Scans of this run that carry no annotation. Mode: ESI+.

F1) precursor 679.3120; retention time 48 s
masses = np.array([365.135, 337.107, 366.138, 338.111, 367.150, 222.943, 252.882, 623.379, 82.870, 365.775, 389.893, 414.979, 473.471, 500.320])
heights = np.array([100, 51, 18, 16, 10, 7, 7, 6, 6, 6, 6, 6, 6, 6])

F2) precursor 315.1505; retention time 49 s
masses = np.array([149.060, 105.034, 150.063, 183.111, 106.038, 144.000, 225.098, 177.167, 262.222, 273.060, 273.270, 280.203, 149.110, 216.076])
heights = np.array([100, 17, 14, 8, 5, 5, 5, 4, 4, 4, 4, 4, 4, 4])

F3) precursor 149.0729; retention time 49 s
masses = np.array([105.033, 137.035, 116.047, 106.042, 130.007, 102.872, 119.047])
heights = np.array([100, 19, 17, 15, 13, 13, 13])

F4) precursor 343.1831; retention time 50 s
masses = np.array([163.076, 105.033, 164.079, 136.090, 137.026, 295.189, 330.690, 113.980, 133.061, 197.088, 265.021, 327.166, 153.165, 213.091])
heights = np.array([100, 29, 11, 3, 3, 3, 3, 3, 3, 3, 3, 3, 3, 3])

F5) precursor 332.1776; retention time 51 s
masses = np.array([149.060, 105.033, 150.063, 151.063, 169.052, 265.024, 105.005, 258.104, 106.036, 134.056, 243.058, 240.072, 287.044, 170.064])
heights = np.array([100, 15, 13, 3, 3, 3, 3, 3, 3, 3, 3, 3, 3, 2])

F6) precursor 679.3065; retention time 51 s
masses = np.array([365.135, 337.106, 366.139, 338.109, 677.184, 367.401, 441.495, 186.168, 226.149, 220.872, 284.952, 365.878, 576.236, 343.156])
heights = np.array([100, 42, 21, 11, 7, 7, 6, 6, 6, 5, 5, 5, 5, 5])

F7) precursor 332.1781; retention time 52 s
masses = np.array([149.059, 105.034, 150.063, 112.989, 244.082, 97.998, 97.068, 132.080, 148.140, 151.064, 275.071, 214.152, 261.147, 209.064])
heights = np.array([100, 20, 13, 3, 3, 3, 2, 2, 2, 2, 2, 2, 2, 2])

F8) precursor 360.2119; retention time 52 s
masses = np.array([163.076, 105.033, 164.080, 182.080, 163.125, 213.163, 280.136, 109.943, 199.179, 76.956, 97.066, 104.996, 106.037, 163.034])
heights = np.array([100, 39, 13, 5, 4, 4, 3, 3, 3, 3, 3, 3, 3, 3])

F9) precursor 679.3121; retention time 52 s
masses = np.array([365.135, 337.103, 366.138, 338.110, 367.148, 443.482, 225.092, 203.005, 198.938, 449.456, 515.063, 543.105, 145.023, 597.637])
heights = np.array([100, 62, 27, 10, 7, 5, 5, 5, 4, 4, 4, 4, 4, 4])

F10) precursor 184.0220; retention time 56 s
masses = np.array([130.041, 165.994, 102.033, 143.995, 97.968, 125.055, 153.055, 182.076, 94.130, 99.019, 120.044, 155.071, 163.944, 115.967])
heights = np.array([100, 90, 80, 65, 59, 57, 55, 55, 51, 51, 51, 49, 47, 45])

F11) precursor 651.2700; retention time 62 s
masses = np.array([337.104, 338.108, 339.105, 225.014, 365.042, 452.991, 633.963, 307.141, 338.048, 246.960, 267.155, 305.102, 377.002, 497.189])
heights = np.array([100, 35, 12, 7, 7, 6, 6, 6, 6, 5, 5, 5, 5, 5])

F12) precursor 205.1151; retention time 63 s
masses = np.array([188.070, 146.061, 115.053, 118.069, 189.076, 159.090, 163.940, 127.075, 169.083, 139.072, 130.067, 184.063, 117.058, 143.072])
heights = np.array([100, 31, 16, 14, 14, 13, 11, 8, 8, 7, 7, 6, 6, 6])

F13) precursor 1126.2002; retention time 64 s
masses = np.array([205.096, 188.070, 922.012, 206.096, 923.025, 146.060, 189.073, 677.988, 924.010, 159.090, 846.087, 80.934, 171.062, 187.965])
heights = np.array([100, 77, 52, 22, 21, 17, 14, 12, 11, 10, 10, 9, 8, 8])

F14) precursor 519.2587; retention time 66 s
masses = np.array([205.096, 188.070, 146.060, 144.083, 206.096, 143.070, 516.494, 337.105, 159.091, 132.081, 189.069, 207.108, 147.064, 318.922])
heights = np.array([100, 56, 23, 14, 13, 11, 10, 8, 8, 7, 7, 7, 6, 6])

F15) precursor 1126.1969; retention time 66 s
masses = np.array([205.097, 188.070, 922.011, 146.060, 206.104, 189.072, 789.983, 923.010, 144.080, 924.011, 565.956, 669.044, 473.562, 118.066])
heights = np.array([100, 92, 54, 21, 21, 14, 13, 12, 10, 9, 7, 7, 7, 6])

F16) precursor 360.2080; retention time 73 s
masses = np.array([163.076, 105.032, 164.076, 229.118, 335.217, 355.190, 105.981, 134.965, 225.115, 268.092, 325.138, 165.071, 183.109, 327.120])
heights = np.array([100, 24, 15, 6, 6, 6, 5, 5, 5, 5, 5, 5, 5, 5])

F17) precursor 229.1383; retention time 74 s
masses = np.array([183.112, 118.087, 184.113, 116.071, 149.059, 133.099, 119.087, 163.939, 163.026, 153.093, 209.065, 109.102, 217.071, 222.136])
heights = np.array([100, 33, 30, 23, 23, 14, 13, 13, 10, 9, 9, 8, 8, 8])

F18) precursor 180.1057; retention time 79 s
masses = np.array([143.106, 178.058, 125.095, 172.085, 177.092, 178.097, 144.109, 135.119, 156.988, 168.092, 97.970, 162.063, 171.084, 141.959])
heights = np.array([100, 57, 29, 28, 28, 28, 27, 26, 26, 26, 24, 24, 24, 23])

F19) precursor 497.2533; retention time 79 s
masses = np.array([337.104, 338.110, 365.140, 132.974, 164.003, 183.096, 215.055, 425.056, 236.882, 95.049, 348.069, 261.125, 311.190, 339.106])
heights = np.array([100, 32, 11, 9, 9, 8, 8, 8, 7, 7, 7, 6, 6, 6])

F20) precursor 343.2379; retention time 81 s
masses = np.array([183.100, 163.076, 105.033, 184.104, 164.078, 186.116, 165.075, 106.038, 300.108, 110.131])
heights = np.array([100, 62, 20, 10, 5, 3, 2, 2, 2, 2])

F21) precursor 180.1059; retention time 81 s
masses = np.array([171.084, 143.108, 141.957, 170.082, 97.967, 95.051, 162.076, 129.023, 137.028, 139.961, 165.080, 95.973, 135.119, 172.091])
heights = np.array([100, 74, 44, 32, 31, 30, 28, 26, 26, 26, 26, 25, 25, 25])

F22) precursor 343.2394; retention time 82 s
masses = np.array([183.099, 163.075, 105.033, 184.101, 164.079, 212.091, 341.277, 223.109, 238.120, 106.036, 181.997, 176.992, 205.078, 283.024])
heights = np.array([100, 67, 32, 11, 7, 3, 3, 3, 3, 2, 2, 2, 2, 2])

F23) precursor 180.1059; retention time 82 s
masses = np.array([171.083, 143.107, 107.070, 161.044, 113.970, 155.067, 138.061, 162.081, 116.997, 118.943, 163.107, 127.005, 139.981, 141.964])
heights = np.array([100, 65, 33, 31, 30, 29, 28, 28, 25, 25, 25, 24, 24, 24])

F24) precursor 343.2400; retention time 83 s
masses = np.array([183.099, 163.075, 105.034, 164.080, 184.098, 264.086, 199.095, 284.134, 165.090, 185.112, 106.036, 191.066, 84.933, 138.024])
heights = np.array([100, 86, 36, 9, 7, 5, 5, 4, 4, 4, 4, 4, 4, 4])

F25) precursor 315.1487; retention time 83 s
masses = np.array([149.059, 150.063, 105.035, 183.099, 248.090, 125.099, 151.080, 155.105, 157.082, 241.081, 283.116])
heights = np.array([100, 15, 11, 4, 4, 4, 4, 4, 4, 4, 4])

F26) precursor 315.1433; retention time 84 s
masses = np.array([149.059, 105.033, 150.061, 183.096, 157.082, 299.158, 173.125, 299.086, 279.148, 106.038])
heights = np.array([100, 24, 14, 6, 5, 5, 5, 5, 4, 4])

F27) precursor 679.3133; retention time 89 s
masses = np.array([365.135, 337.104, 366.137, 338.110, 367.148, 240.026, 602.220, 465.681, 271.960, 338.034, 337.365, 363.998, 468.995, 488.054])
heights = np.array([100, 97, 43, 14, 13, 11, 10, 10, 9, 9, 8, 8, 8, 8])

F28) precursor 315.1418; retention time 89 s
masses = np.array([149.060, 150.062, 105.033, 215.023, 106.035, 282.905, 148.925, 310.121, 109.098, 250.048, 298.052, 315.138, 120.036, 297.297])
heights = np.array([100, 21, 20, 5, 5, 5, 5, 4, 4, 4, 4, 4, 4, 4])

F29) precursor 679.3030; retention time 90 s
masses = np.array([365.136, 337.105, 366.142, 338.106, 660.059, 429.022, 149.061, 367.143, 534.080, 265.014, 291.155, 383.099, 402.219, 363.880])
heights = np.array([100, 56, 18, 13, 8, 7, 6, 6, 6, 6, 6, 6, 5, 5])

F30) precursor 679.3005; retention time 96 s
masses = np.array([365.136, 337.105, 366.140, 338.109, 365.246, 356.206, 364.871, 477.091, 313.150, 152.055, 470.042, 585.855, 365.196, 478.047])
heights = np.array([100, 79, 25, 16, 6, 5, 5, 5, 5, 5, 5, 5, 4, 4])

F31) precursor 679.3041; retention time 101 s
masses = np.array([365.134, 337.104, 366.137, 338.109, 367.130, 304.932, 339.185, 604.164, 521.922, 567.572, 444.118, 679.297, 123.039, 335.177])
heights = np.array([100, 57, 19, 12, 9, 6, 6, 6, 6, 6, 5, 5, 5, 5])

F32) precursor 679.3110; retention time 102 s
masses = np.array([365.134, 337.104, 338.108, 366.141, 367.143, 519.119, 677.335, 283.086, 150.065, 584.167, 271.020, 368.145, 494.661, 515.840])
heights = np.array([100, 58, 12, 11, 7, 4, 3, 3, 3, 3, 3, 3, 3, 3])

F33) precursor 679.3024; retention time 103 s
masses = np.array([365.134, 337.105, 366.139, 338.107, 613.470, 339.107, 407.135, 367.139, 368.146, 366.045, 183.099, 215.055, 538.011, 613.628])
heights = np.array([100, 74, 36, 16, 8, 6, 5, 4, 4, 4, 3, 3, 3, 3])

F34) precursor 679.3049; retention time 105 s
masses = np.array([365.136, 337.105, 366.142, 338.110, 367.147, 662.099, 592.070, 443.098, 525.658, 266.002, 221.076, 550.171, 387.905, 110.072])
heights = np.array([100, 96, 33, 29, 16, 9, 8, 8, 8, 8, 7, 7, 7, 6])

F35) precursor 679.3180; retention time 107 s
masses = np.array([365.135, 337.103, 366.137, 367.146, 338.111, 115.080, 294.039, 585.152, 376.103, 285.812, 481.762, 524.219, 282.975, 408.134])
heights = np.array([100, 44, 20, 7, 6, 5, 5, 5, 5, 5, 5, 4, 4, 4])

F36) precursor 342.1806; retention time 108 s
masses = np.array([163.076, 105.035, 164.081, 106.037, 213.062, 340.133, 318.180, 137.059, 179.096, 208.019, 266.129, 302.185, 156.085, 184.071])
heights = np.array([100, 36, 12, 8, 6, 6, 6, 6, 6, 5, 5, 5, 5, 5])

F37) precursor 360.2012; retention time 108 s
masses = np.array([163.076, 343.154, 164.079, 105.034, 233.075, 266.064, 338.198, 313.199, 216.105, 179.064, 201.094, 107.081, 319.177, 181.084])
heights = np.array([100, 26, 13, 9, 7, 6, 6, 6, 5, 5, 5, 5, 5, 5])

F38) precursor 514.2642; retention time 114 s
masses = np.array([505.217, 235.091, 409.166, 148.062, 440.690, 506.204, 110.075, 505.713, 267.104, 183.112, 496.213, 298.138, 363.148, 236.093])
heights = np.array([100, 74, 45, 41, 41, 36, 34, 34, 30, 29, 28, 23, 23, 23])

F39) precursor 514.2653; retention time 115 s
masses = np.array([148.061, 505.210, 505.711, 235.092, 183.111, 102.054, 239.115, 496.203, 217.082, 321.067, 130.048, 430.122, 496.703, 510.911])
heights = np.array([100, 98, 91, 35, 34, 30, 28, 28, 25, 23, 22, 22, 22, 22])

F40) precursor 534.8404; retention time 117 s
masses = np.array([337.105, 338.112, 380.230, 129.104, 149.067, 155.084, 526.307, 126.058, 127.082, 491.058, 518.227, 532.252, 365.135, 484.572])
heights = np.array([100, 20, 18, 14, 12, 11, 11, 10, 10, 9, 9, 9, 8, 8])

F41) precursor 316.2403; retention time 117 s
masses = np.array([149.060, 105.034, 150.061, 260.152, 314.316, 177.047, 171.986, 209.113, 183.107, 237.017, 260.069, 298.179, 116.963, 190.995])
heights = np.array([100, 20, 15, 6, 6, 6, 5, 5, 5, 5, 5, 5, 5, 5])

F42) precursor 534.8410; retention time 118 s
masses = np.array([337.103, 338.104, 365.138, 223.098, 244.130, 366.133, 455.445, 472.006, 526.313, 321.145, 186.920, 312.681, 225.113, 329.047])
heights = np.array([100, 23, 21, 13, 13, 13, 12, 12, 12, 11, 10, 10, 10, 9])

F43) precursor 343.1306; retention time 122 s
masses = np.array([163.075, 105.034, 181.050, 164.081, 106.038, 182.051, 155.065, 171.106, 317.107, 199.056, 86.035, 229.121, 325.092, 207.008])
heights = np.array([100, 41, 24, 17, 15, 14, 12, 9, 8, 8, 8, 8, 8, 8])

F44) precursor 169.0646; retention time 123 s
masses = np.array([141.054, 125.060, 109.028, 126.031, 142.057, 151.040, 111.007, 154.027, 112.012, 110.032, 139.982, 93.037, 103.046, 112.046])
heights = np.array([100, 29, 27, 26, 15, 15, 15, 9, 6, 6, 5, 5, 5, 4])

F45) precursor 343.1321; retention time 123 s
masses = np.array([163.075, 105.033, 164.078, 181.050, 193.048, 156.013, 341.157, 211.087, 135.043, 164.020, 200.185, 328.091, 151.044, 183.021])
heights = np.array([100, 60, 29, 13, 10, 8, 8, 7, 6, 6, 6, 6, 6, 6])

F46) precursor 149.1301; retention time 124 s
masses = np.array([105.034, 125.033, 122.062, 106.033, 123.032, 137.045, 117.091, 130.010, 106.065, 132.005, 108.020, 108.959, 121.047, 115.031])
heights = np.array([100, 19, 19, 18, 17, 17, 17, 17, 16, 16, 15, 15, 15, 14])

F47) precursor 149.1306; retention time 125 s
masses = np.array([105.032, 131.107, 132.002, 117.091, 130.087, 118.092, 107.083, 120.049, 138.040, 123.083, 139.035, 108.940, 108.988, 121.027])
heights = np.array([100, 68, 28, 23, 18, 17, 17, 17, 17, 16, 16, 15, 15, 15])

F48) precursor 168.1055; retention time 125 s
masses = np.array([149.117, 131.106, 117.090, 150.118, 151.076, 129.022, 141.055, 103.040, 125.058, 139.076, 111.008, 166.084, 147.032, 148.078])
heights = np.array([100, 24, 22, 10, 9, 8, 8, 7, 6, 6, 6, 6, 5, 4])

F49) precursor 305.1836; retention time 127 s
masses = np.array([137.059, 122.037, 94.041, 138.063, 152.067, 153.067, 123.042, 213.085, 99.040, 225.083, 230.092, 103.054, 123.059, 259.054])
heights = np.array([100, 37, 15, 8, 7, 7, 7, 6, 5, 5, 5, 5, 5, 5])

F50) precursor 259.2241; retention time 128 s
masses = np.array([156.138, 157.142, 146.047, 113.061, 167.111, 168.788, 169.101, 94.063, 225.068, 229.058, 159.140, 200.999, 206.088, 216.152])
heights = np.array([100, 16, 8, 7, 7, 6, 6, 6, 6, 6, 6, 6, 5, 5])

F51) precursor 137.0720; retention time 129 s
masses = np.array([122.035, 121.053, 112.048, 129.017, 120.036, 94.039, 103.039, 114.042])
heights = np.array([100, 38, 35, 27, 19, 17, 16, 14])

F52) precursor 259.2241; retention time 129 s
masses = np.array([156.137, 157.142, 165.087, 185.079, 150.997, 168.086, 205.128, 202.148, 235.174, 241.127, 139.077, 213.108, 233.039, 243.082])
heights = np.array([100, 32, 10, 9, 8, 8, 8, 8, 8, 8, 7, 7, 7, 7])

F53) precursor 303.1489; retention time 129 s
masses = np.array([137.060, 122.036, 138.063, 273.111, 94.042, 152.065, 241.085, 181.069, 129.100, 141.072, 213.095, 153.070, 258.091, 210.066])
heights = np.array([100, 14, 12, 9, 8, 4, 3, 3, 3, 3, 3, 2, 2, 2])

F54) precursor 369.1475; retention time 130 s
masses = np.array([367.135, 171.098, 221.078, 158.088, 257.009, 267.096, 315.162, 181.054, 288.072, 203.079, 227.140, 169.132, 367.177, 114.050])
heights = np.array([100, 94, 64, 62, 62, 60, 60, 57, 57, 55, 55, 53, 53, 51])

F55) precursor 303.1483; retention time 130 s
masses = np.array([137.059, 122.036, 211.061, 143.120, 138.061, 273.108, 286.145, 180.039, 241.079, 179.080, 182.083, 167.072, 269.082, 94.041])
heights = np.array([100, 22, 15, 15, 13, 12, 12, 11, 11, 10, 9, 8, 8, 8])

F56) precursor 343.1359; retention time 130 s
masses = np.array([163.075, 185.082, 105.033, 268.072, 186.122, 161.995, 177.053, 191.091, 111.038, 155.120, 181.050, 185.108, 205.985, 308.090])
heights = np.array([100, 29, 27, 10, 8, 7, 7, 6, 6, 6, 6, 6, 6, 6])

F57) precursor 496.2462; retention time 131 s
masses = np.array([185.081, 153.054, 154.063, 125.058, 186.082, 347.133, 299.110, 110.973, 227.093, 259.076, 251.100, 170.060, 432.244, 145.048])
heights = np.array([100, 44, 22, 19, 14, 11, 10, 10, 8, 8, 8, 6, 6, 6])

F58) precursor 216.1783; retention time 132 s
masses = np.array([198.149, 181.087, 130.123, 199.095, 200.151, 139.077, 180.050, 133.107, 105.029, 113.093, 151.063, 199.044, 161.995, 197.111])
heights = np.array([100, 25, 23, 15, 14, 11, 11, 10, 8, 8, 8, 7, 7, 7])

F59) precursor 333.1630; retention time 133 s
masses = np.array([167.070, 149.060, 137.059, 188.070, 105.035, 122.037, 303.123, 138.063, 205.096, 168.076, 106.038, 189.074, 146.060, 271.102])
heights = np.array([100, 78, 64, 41, 38, 26, 26, 21, 20, 17, 15, 12, 11, 11])

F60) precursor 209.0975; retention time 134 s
masses = np.array([194.059, 149.061, 105.033, 178.061, 145.025, 117.092, 207.132, 198.061, 175.121, 193.051, 197.007, 121.066, 182.043, 129.102])
heights = np.array([100, 82, 78, 31, 30, 28, 27, 26, 24, 24, 24, 23, 23, 22])

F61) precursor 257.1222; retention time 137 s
masses = np.array([137.059, 165.090, 133.064, 163.071, 105.069, 203.107, 161.052, 125.096, 193.136, 209.109, 239.138, 220.022, 100.078, 131.103])
heights = np.array([100, 75, 58, 44, 34, 29, 20, 19, 19, 19, 19, 19, 18, 18])

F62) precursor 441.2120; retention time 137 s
masses = np.array([370.873, 266.106, 189.049, 296.116, 135.080, 163.077, 227.089, 310.250, 337.120, 234.075, 281.107, 419.304, 120.085, 181.055])
heights = np.array([100, 97, 81, 77, 74, 74, 74, 74, 74, 71, 71, 71, 68, 68])

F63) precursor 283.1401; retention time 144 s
masses = np.array([281.135, 237.145, 244.234, 262.122, 281.102, 135.011, 229.131, 235.046, 247.245, 269.099, 111.116, 144.867, 199.162, 196.071])
heights = np.array([100, 11, 11, 11, 11, 10, 10, 10, 10, 10, 10, 10, 10, 9])

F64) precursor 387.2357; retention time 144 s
masses = np.array([207.137, 163.113, 189.127, 149.097, 371.227, 208.141, 135.115, 177.111, 123.079, 133.082, 95.087, 119.085, 138.099, 242.107])
heights = np.array([100, 27, 22, 19, 17, 17, 17, 13, 12, 11, 10, 10, 8, 8])

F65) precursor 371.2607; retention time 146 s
masses = np.array([133.086, 177.112, 327.203, 134.089, 178.114, 283.174, 265.164, 221.138, 89.059, 369.133, 239.149, 175.098, 131.071, 369.189])
heights = np.array([100, 50, 11, 8, 7, 7, 6, 5, 4, 3, 3, 3, 3, 3])

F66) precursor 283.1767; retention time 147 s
masses = np.array([265.140, 281.134, 281.099, 229.043, 168.053, 185.011, 191.176, 237.054, 247.154, 250.092, 109.102, 149.129, 170.994, 185.106])
heights = np.array([100, 96, 91, 59, 50, 48, 48, 48, 48, 46, 45, 45, 45, 43])

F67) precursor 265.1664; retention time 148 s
masses = np.array([193.084, 111.041, 247.131, 115.053, 175.072, 129.068, 143.089, 147.080, 169.089, 201.128, 209.119, 119.085, 158.999, 189.090])
heights = np.array([100, 64, 62, 53, 50, 49, 44, 36, 36, 32, 32, 31, 31, 31])

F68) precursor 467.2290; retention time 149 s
masses = np.array([281.142, 301.101, 93.043, 223.088, 278.189, 109.098, 144.071, 153.125, 281.119, 438.712, 464.750, 465.210, 212.018, 269.105])
heights = np.array([100, 81, 70, 70, 68, 65, 65, 65, 65, 65, 65, 65, 62, 62])

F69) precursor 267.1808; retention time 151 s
masses = np.array([265.140, 229.215, 265.107, 120.086, 134.068, 193.092, 141.002, 95.086, 159.040, 248.068, 123.119, 207.155, 129.102, 150.102])
heights = np.array([100, 83, 76, 64, 64, 64, 62, 57, 57, 57, 55, 55, 52, 52])

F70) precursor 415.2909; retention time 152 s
masses = np.array([133.086, 177.112, 221.137, 327.203, 371.225, 134.088, 178.115, 265.163, 175.095, 239.150, 283.177, 195.126, 309.188, 131.071])
heights = np.array([100, 56, 13, 12, 12, 9, 8, 7, 6, 6, 5, 5, 5, 4])

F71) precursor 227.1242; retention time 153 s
masses = np.array([225.110, 209.155, 189.040, 105.031, 145.019, 193.119, 211.133, 225.148, 176.042, 191.105, 148.053, 149.057, 163.026, 139.009])
heights = np.array([100, 50, 41, 39, 36, 36, 34, 34, 28, 25, 24, 24, 23, 22])

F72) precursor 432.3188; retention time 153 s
masses = np.array([415.253, 133.086, 416.257, 177.112, 221.138, 327.200, 371.225, 417.260, 265.165, 309.187, 134.089, 397.244, 178.113, 195.121])
heights = np.array([100, 33, 19, 18, 12, 5, 5, 5, 4, 3, 3, 3, 3, 3])

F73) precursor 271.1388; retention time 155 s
masses = np.array([225.087, 195.042, 224.061, 253.107, 132.058, 221.085, 211.203, 193.133, 152.062, 160.994, 163.113, 179.000, 211.099, 129.053])
heights = np.array([100, 56, 56, 56, 52, 52, 50, 48, 46, 46, 46, 46, 46, 44])

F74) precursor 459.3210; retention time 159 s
masses = np.array([133.086, 177.112, 221.139, 371.224, 175.098, 178.112, 265.163, 415.255, 239.146, 134.090, 283.177, 219.119, 327.203, 223.154])
heights = np.array([100, 80, 23, 12, 10, 8, 7, 7, 6, 6, 5, 5, 5, 4])

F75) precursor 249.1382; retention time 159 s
masses = np.array([204.078, 170.071, 129.069, 144.056, 128.060, 203.068, 141.068, 187.079, 130.073, 157.063, 161.097, 131.084, 232.110, 142.077])
heights = np.array([100, 98, 86, 69, 51, 51, 50, 50, 48, 46, 46, 42, 40, 38])

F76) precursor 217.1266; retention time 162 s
masses = np.array([173.081, 111.043, 155.071, 174.081, 189.093, 199.099, 105.031, 158.071, 109.067, 201.091, 128.064, 129.031, 199.064, 129.050])
heights = np.array([100, 66, 61, 31, 22, 19, 18, 12, 12, 11, 11, 9, 9, 8])

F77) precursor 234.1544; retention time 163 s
masses = np.array([217.107, 173.082, 155.069, 111.045, 219.100, 218.110, 150.070, 179.106, 200.069, 200.100, 117.004, 197.049, 128.058, 147.128])
heights = np.array([100, 31, 24, 21, 21, 12, 8, 8, 8, 8, 8, 8, 7, 7])

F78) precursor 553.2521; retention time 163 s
masses = np.array([337.103, 338.108, 365.132, 239.091, 526.986, 494.258, 214.116, 107.048, 549.835, 343.097, 349.141, 181.049, 236.096, 292.139])
heights = np.array([100, 24, 16, 14, 12, 12, 10, 10, 10, 9, 9, 9, 9, 9])

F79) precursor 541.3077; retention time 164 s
masses = np.array([498.485, 181.048, 271.132, 241.074, 507.499, 343.106, 337.098, 464.142, 523.508, 268.170, 399.198, 109.067, 124.085, 175.991])
heights = np.array([100, 99, 79, 49, 48, 47, 44, 34, 33, 30, 30, 29, 29, 29])

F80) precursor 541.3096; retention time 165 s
masses = np.array([181.051, 343.108, 480.490, 498.495, 237.115, 281.134, 288.109, 538.255, 499.486, 343.934, 393.202, 393.127, 460.004, 480.991])
heights = np.array([100, 96, 91, 89, 85, 76, 67, 67, 61, 59, 59, 54, 54, 54])

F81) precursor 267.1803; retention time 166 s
masses = np.array([265.141, 265.104, 125.095, 129.052, 141.093, 249.146, 193.085, 135.080, 251.127, 161.095, 107.050, 149.096, 261.141, 240.091])
heights = np.array([100, 92, 24, 23, 23, 23, 22, 19, 19, 17, 16, 16, 16, 15])

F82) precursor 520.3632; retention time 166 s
masses = np.array([503.306, 504.307, 133.086, 221.139, 177.115, 283.171, 219.100, 309.190, 337.115, 505.344, 415.267, 480.680, 513.246, 208.142])
heights = np.array([100, 30, 26, 18, 16, 13, 10, 9, 8, 8, 6, 6, 6, 6])

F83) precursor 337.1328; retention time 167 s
masses = np.array([120.084, 335.149, 257.105, 175.153, 205.093, 209.044, 305.127, 335.257, 177.108, 236.066, 261.003, 273.083, 168.071, 301.184])
heights = np.array([100, 84, 76, 74, 68, 66, 66, 66, 63, 63, 63, 63, 61, 61])

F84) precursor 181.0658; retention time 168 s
masses = np.array([153.055, 123.008, 97.969, 154.054, 171.062, 121.060, 153.079, 97.019, 107.052, 99.034, 158.068, 167.026, 90.126, 105.072])
heights = np.array([100, 63, 34, 32, 32, 31, 26, 24, 24, 23, 23, 23, 22, 22])

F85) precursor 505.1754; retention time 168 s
masses = np.array([502.116, 291.042, 181.050, 423.096, 503.212, 213.188, 324.059, 424.089, 109.030, 109.086, 162.998, 182.048, 279.062, 375.120])
heights = np.array([100, 59, 54, 51, 49, 44, 43, 43, 41, 41, 40, 40, 40, 40])

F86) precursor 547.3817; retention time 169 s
masses = np.array([133.086, 177.112, 221.138, 265.164, 309.190, 353.216, 503.303, 134.088, 459.279, 175.096, 178.115, 219.123, 397.240, 441.268])
heights = np.array([100, 68, 30, 16, 12, 10, 9, 8, 7, 7, 6, 5, 5, 5])

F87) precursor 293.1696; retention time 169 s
masses = np.array([233.067, 277.097, 285.159, 189.043, 161.067, 133.087, 207.053, 163.027, 174.072, 274.164, 151.040, 234.075, 145.016, 251.080])
heights = np.array([100, 63, 62, 58, 43, 38, 38, 33, 33, 32, 31, 31, 28, 23])

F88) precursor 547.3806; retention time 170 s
masses = np.array([133.086, 177.112, 221.139, 503.301, 459.276, 131.068, 397.239, 265.165, 285.132, 353.220, 205.124, 441.266, 309.190, 337.106])
heights = np.array([100, 97, 52, 20, 18, 16, 16, 15, 15, 15, 14, 13, 13, 11])

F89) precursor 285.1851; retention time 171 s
masses = np.array([283.151, 102.099, 147.079, 269.160, 283.115, 190.078, 207.211, 225.038, 248.096, 265.145, 266.145, 111.082, 141.103, 169.083])
heights = np.array([100, 58, 49, 49, 46, 44, 42, 42, 42, 42, 42, 40, 40, 40])

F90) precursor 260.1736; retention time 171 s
masses = np.array([227.127, 125.097, 199.130, 171.102, 245.147, 200.140, 191.146, 237.069, 149.051, 198.106, 229.010, 127.113, 216.091, 143.109])
heights = np.array([100, 77, 74, 70, 70, 61, 60, 47, 44, 44, 44, 42, 42, 40])

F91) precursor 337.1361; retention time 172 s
masses = np.array([335.136, 335.184, 111.080, 335.221, 168.110, 178.091, 102.053, 123.077, 120.078, 143.113, 244.113, 211.989, 296.129, 151.041])
heights = np.array([100, 80, 59, 51, 48, 46, 44, 41, 39, 39, 39, 38, 38, 36])

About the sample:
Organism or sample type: Homo sapiens
MS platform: maXis
Material: skin swab
Data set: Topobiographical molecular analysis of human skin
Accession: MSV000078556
